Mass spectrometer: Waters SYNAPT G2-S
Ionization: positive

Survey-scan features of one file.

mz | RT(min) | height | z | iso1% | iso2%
137.096 | 25.51 | 3.9e2 | - | - | -
139.051 | 25.52 | 3.7e2 | - | - | -
169.134 | 25.52 | 3.7e2 | - | - | -
331.207 | 25.53 | 6.7e2 | - | - | -
238.168 | 25.54 | 6.6e2 | - | - | -
110.009 | 25.54 | 5.8e2 | - | - | -
195.122 | 25.54 | 4.4e2 | - | - | -
149.023 | 25.55 | 7.8e2 | - | - | -
258.149 | 25.55 | 5.0e2 | - | - | -
309.227 | 25.55 | 4.2e2 | - | - | -
238.172 | 25.56 | 4.9e2 | - | - | -
198.940 | 25.56 | 3.5e2 | - | - | -
584.852 | 25.57 | 3.6e2 | 2 | 38 | -
217.103 | 25.58 | 4.6e2 | - | - | -
268.968 | 25.59 | 4.6e2 | - | - | -
194.117 | 25.60 | 4.5e2 | - | - | -
279.092 | 25.60 | 4.1e2 | - | - | -
575.840 | 25.60 | 4.3e2 | - | - | -
606.365 | 25.61 | 4.0e2 | - | - | -
227.185 | 25.61 | 5.1e2 | - | - | -
584.860 | 25.62 | 5.0e2 | - | - | -
238.164 | 25.62 | 6.6e2 | - | - | -
105.074 | 25.62 | 3.7e2 | - | - | -
270.962 | 25.63 | 6.6e2 | - | - | -
227.182 | 25.63 | 5.4e2 | - | - | -
576.340 | 25.63 | 4.5e2 | - | - | -
331.213 | 25.63 | 6.1e2 | - | - | -
105.071 | 25.63 | 4.2e2 | - | - | -
117.072 | 25.64 | 3.5e2 | - | - | -
467.297 | 25.65 | 5.8e2 | - | - | -
584.353 | 25.66 | 7.1e2 | - | - | -
194.120 | 25.66 | 4.3e2 | - | - | -
458.785 | 25.68 | 5.9e2 | 2 | 54 | -
467.301 | 25.68 | 5.6e2 | 2 | 50 | -
258.148 | 25.68 | 5.4e2 | - | - | -
149.096 | 25.68 | 3.7e2 | - | - | -
331.208 | 25.68 | 8.2e2 | - | - | -
134.118 | 25.69 | 3.9e2 | - | - | -
171.121 | 25.69 | 8.2e2 | - | - | -
105.074 | 25.70 | 3.7e2 | - | - | -
